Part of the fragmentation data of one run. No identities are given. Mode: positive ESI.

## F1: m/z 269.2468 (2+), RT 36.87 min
219.2106, 95 | 157.0132, 373 | 149.1326, 110 | 139.0026, 999 | 135.1168, 191 | 123.1167, 61 | 121.1012, 162 | 111.1167, 61 | 111.0077, 218 | 109.1012, 99 | 107.0855, 133 | 97.1012, 217 | 97.0648, 65 | 95.0855, 178 | 93.0699, 106 | 83.0855, 272 | 81.0699, 184 | 71.0855, 99 | 69.0700, 279 | 67.0543, 89 | 57.0702, 350 | 55.0545, 122

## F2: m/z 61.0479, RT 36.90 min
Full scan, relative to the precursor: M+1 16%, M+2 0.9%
61.0480, 999 | 61.0417, 175

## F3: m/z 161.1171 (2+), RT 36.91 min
179.0570, 23 | 179.0399, 74 | 153.5675, 18 | 143.0358, 87 | 137.0296, 277 | 133.1012, 89 | 133.0648, 331 | 119.9712, 22 | 119.9675, 72 | 119.0856, 101 | 119.0190, 999 | 118.9673, 18 | 118.9132, 17 | 105.0698, 117 | 101.0083, 209 | 97.9073, 18 | 96.9953, 21 | 91.0543, 28 | 87.0441, 449 | 72.0810, 20 | 59.0494, 23 | 57.0701, 37

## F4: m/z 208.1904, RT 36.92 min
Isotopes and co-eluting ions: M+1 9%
165.1391, 999 | 81.0214, 751 | 80.0994, 859 | 69.0699, 941 | 63.9688, 808

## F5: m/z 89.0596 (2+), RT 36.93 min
96.0174, 28 | 95.9360, 34 | 91.6218, 49 | 89.0597, 999 | 82.2259, 30 | 73.3552, 28 | 72.0808, 41 | 72.0443, 140 | 70.8713, 28 | 64.1623, 32 | 63.2068, 23 | 58.6437, 27 | 58.0290, 66 | 57.8112, 23 | 55.6356, 25 | 51.7623, 25

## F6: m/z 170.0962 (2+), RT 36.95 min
170.0964, 999 | 163.9772, 20 | 145.9667, 18 | 111.0917, 123 | 110.0682, 8 | 93.0573, 78 | 92.0494, 79 | 91.6214, 10 | 70.0652, 17 | 68.0496, 8 | 59.0606, 11

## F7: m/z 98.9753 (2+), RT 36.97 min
116.9859, 418 | 98.9753, 529 | 71.0492, 31 | 56.9651, 999

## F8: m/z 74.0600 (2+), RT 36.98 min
74.0600, 999 | 57.0338, 313 | 56.0498, 117

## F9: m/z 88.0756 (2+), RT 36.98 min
88.0757, 999 | 72.9981, 35 | 71.0685, 15 | 71.0492, 23 | 70.0652, 312 | 60.0446, 27 | 56.0497, 5 | 53.0389, 10

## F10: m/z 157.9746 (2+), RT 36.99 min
176.0232, 14 | 175.9853, 14 | 170.9798, 25 | 153.0070, 42 | 152.9692, 158 | 134.9964, 405 | 134.9586, 45 | 134.0125, 11 | 131.9954, 33 | 116.9859, 745 | 116.9719, 410 | 116.0019, 15 | 98.9753, 999 | 97.9913, 11 | 93.9559, 26 | 75.9453, 17 | 57.9351, 30 | 56.9651, 64

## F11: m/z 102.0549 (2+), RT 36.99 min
102.0549, 231 | 85.0647, 18 | 85.0284, 33 | 84.0808, 48 | 84.0444, 249 | 74.0964, 29 | 74.0600, 64 | 60.0810, 124 | 60.0446, 151 | 58.0735, 147 | 58.0654, 23 | 57.0702, 134 | 56.0498, 999 | 55.0545, 20

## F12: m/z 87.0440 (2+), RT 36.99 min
87.0440, 727 | 70.0652, 999 | 69.0335, 37 | 59.0606, 86 | 59.0494, 143 | 58.0653, 16 | 53.0389, 15

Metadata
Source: Mus musculus
Mass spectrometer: Thermo Exactive Plus Orbitrap
Sample: genotype: wild type; time: 9 h; method: HILIC, positive mode; material: bone marrow-derived macrophages; treatment: cystine starvation; chromatography: HILIC; XBridge BEH Amide (150 x 2.1mm, 2.5um)
Dataset: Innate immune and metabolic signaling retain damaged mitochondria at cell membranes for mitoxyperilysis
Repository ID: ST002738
